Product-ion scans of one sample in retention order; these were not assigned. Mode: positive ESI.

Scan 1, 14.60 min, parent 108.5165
86.5047,100.0
95.0695,78.9

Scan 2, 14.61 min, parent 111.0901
83.9908,3.2
88.0022,24.9
97.0093,23.6
98.0091,9.0
99.0064,2.2
100.0122,3.4
106.0118,17.0
107.0101,5.2
109.0230,5.5
111.0900,100.0

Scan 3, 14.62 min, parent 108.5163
81.0707,56.0
93.0440,100.0
97.0093,32.0
98.9492,30.0

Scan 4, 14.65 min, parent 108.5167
78.9979,5.7
87.0052,8.6
89.0079,9.0
95.0279,6.4
97.0070,7.8
97.0249,5.5
98.0133,100.0
100.1294,5.0
103.8544,4.0
106.0138,13.8

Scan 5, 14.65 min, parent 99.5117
74.9381,4.1
78.9980,7.9
81.9627,2.4
88.0050,22.2
89.0003,6.9
97.0086,100.0
98.0070,15.9

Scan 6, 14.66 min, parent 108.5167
87.0025,70.2
88.9703,6.2
96.0081,82.6
97.0108,11.3
97.9515,5.4
98.0135,100.0
98.1322,5.6
101.0108,13.0
104.0339,6.2
106.0152,10.1

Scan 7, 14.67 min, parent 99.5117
78.9996,2.7
79.9960,1.8
87.0039,17.4
88.0041,28.0
89.0034,2.5
92.8743,1.8
92.9461,3.1
96.0083,11.6
97.0091,100.0
98.0054,9.9

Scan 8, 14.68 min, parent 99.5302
77.9992,10.2
79.0194,3.3
87.0030,27.0
88.0039,30.1
88.0224,8.4
90.9457,4.3
96.0092,30.3
97.0090,100.0
97.0274,14.3
98.0059,16.5

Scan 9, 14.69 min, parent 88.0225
74.9365,19.6
77.9999,42.4
78.9883,30.4
79.0182,38.0
86.0050,100.0

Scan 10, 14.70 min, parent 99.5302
78.0012,9.5
87.0031,60.8
88.0038,39.6
88.0218,9.0
88.9997,5.9
90.9468,5.2
96.0077,100.0
97.0083,72.0
97.0288,14.9
98.0062,6.5

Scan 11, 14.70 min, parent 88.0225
86.0063,100.0

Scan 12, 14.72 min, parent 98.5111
77.9979,16.4
86.0081,7.7
86.9361,3.6
87.0034,88.7
88.0008,5.2
90.9465,6.1
95.0090,7.2
95.0313,4.0
96.0080,100.0
97.0089,14.9

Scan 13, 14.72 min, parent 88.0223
74.9361,35.8
76.9336,35.8
77.9914,77.6
84.9990,53.7
86.0063,100.0

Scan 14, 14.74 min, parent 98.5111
77.9971,6.4
82.9943,2.6
86.0071,5.3
87.0032,96.0
87.0365,2.8
88.0136,3.0
90.9474,6.6
95.0110,13.1
96.0086,100.0
97.0089,5.0

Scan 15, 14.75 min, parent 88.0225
77.9964,41.1
86.0067,100.0

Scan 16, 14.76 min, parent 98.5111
77.9981,2.0
86.0042,11.4
87.0032,100.0
88.0049,3.7
88.0240,2.6
88.9515,1.8
90.9426,3.5
95.0116,3.7
96.0086,63.0
97.0091,15.1

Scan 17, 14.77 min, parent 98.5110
77.9977,10.3
82.9952,4.7
85.0826,3.0
86.0035,6.5
87.0031,86.3
88.0026,3.9
90.9462,7.5
95.0102,8.2
96.0083,100.0
97.0102,2.7

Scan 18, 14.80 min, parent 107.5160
86.0061,67.2
95.0113,100.0
97.0028,16.4
97.0270,18.0
97.9431,25.0
99.0129,16.4

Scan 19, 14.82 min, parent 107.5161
80.9972,39.4
86.0061,48.4
87.0047,100.0
95.0108,52.4
96.0076,22.9
98.0153,22.9

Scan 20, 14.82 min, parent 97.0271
77.9989,28.0
82.9941,11.0
86.0056,18.9
87.0024,100.0
90.9462,8.7
95.0101,7.5

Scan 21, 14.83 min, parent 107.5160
86.0052,100.0
87.0036,47.1
90.9010,21.6
95.0093,33.3
97.0062,17.7
97.0297,18.6
104.0175,27.4
104.0342,20.6

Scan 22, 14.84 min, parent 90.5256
74.9361,1.1
77.9984,3.3
79.0165,3.8
79.1083,1.4
87.0033,100.0
88.0070,2.9
88.0221,11.4

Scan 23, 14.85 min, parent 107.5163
86.0054,44.6
95.0105,100.0
97.0051,28.7
98.0135,58.4
100.9426,29.7
102.0090,36.6
105.0163,27.7

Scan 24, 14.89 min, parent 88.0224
77.9980,25.4
82.9972,41.8
86.0068,100.0
86.0653,46.3
86.1118,22.4

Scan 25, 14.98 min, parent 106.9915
77.9987,17.7
81.9369,11.8
86.0054,25.1
86.9434,11.8
87.0037,100.0
90.9454,9.0
95.0116,7.1
96.0087,46.6
98.9432,10.9
99.9471,19.9

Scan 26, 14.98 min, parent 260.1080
131.0471,28.7
157.0647,47.8
173.0596,69.6
198.0692,28.7
201.0535,50.5
203.0668,48.7
208.8801,26.1
227.0708,28.7
229.0453,100.0
234.9520,33.9

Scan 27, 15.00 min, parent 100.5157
77.9991,15.2
87.0034,100.0
87.9991,3.7
88.0220,10.3
89.0244,5.5
90.9479,33.4
92.9467,4.5
93.0387,3.6
96.0088,84.7
97.0088,10.7

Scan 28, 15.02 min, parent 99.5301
77.0014,2.5
77.9971,5.7
86.0080,3.4
87.0033,100.0
88.0053,3.3
88.0212,2.8
90.9466,15.1
96.0081,74.9
97.0060,3.2
98.0049,2.1

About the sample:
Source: Citrus sinensis
MS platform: maXis 4G
Preparation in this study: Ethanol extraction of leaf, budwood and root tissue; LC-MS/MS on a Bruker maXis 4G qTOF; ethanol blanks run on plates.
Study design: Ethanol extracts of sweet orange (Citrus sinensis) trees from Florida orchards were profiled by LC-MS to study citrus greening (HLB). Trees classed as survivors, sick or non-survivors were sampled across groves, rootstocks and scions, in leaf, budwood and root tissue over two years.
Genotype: rootstock Sour Orange
Material: Budwood
Health: Sick
Extract: ethanol
Setting: orchard grove
Disease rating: 3
Strain: Parson Brown scion
Dataset: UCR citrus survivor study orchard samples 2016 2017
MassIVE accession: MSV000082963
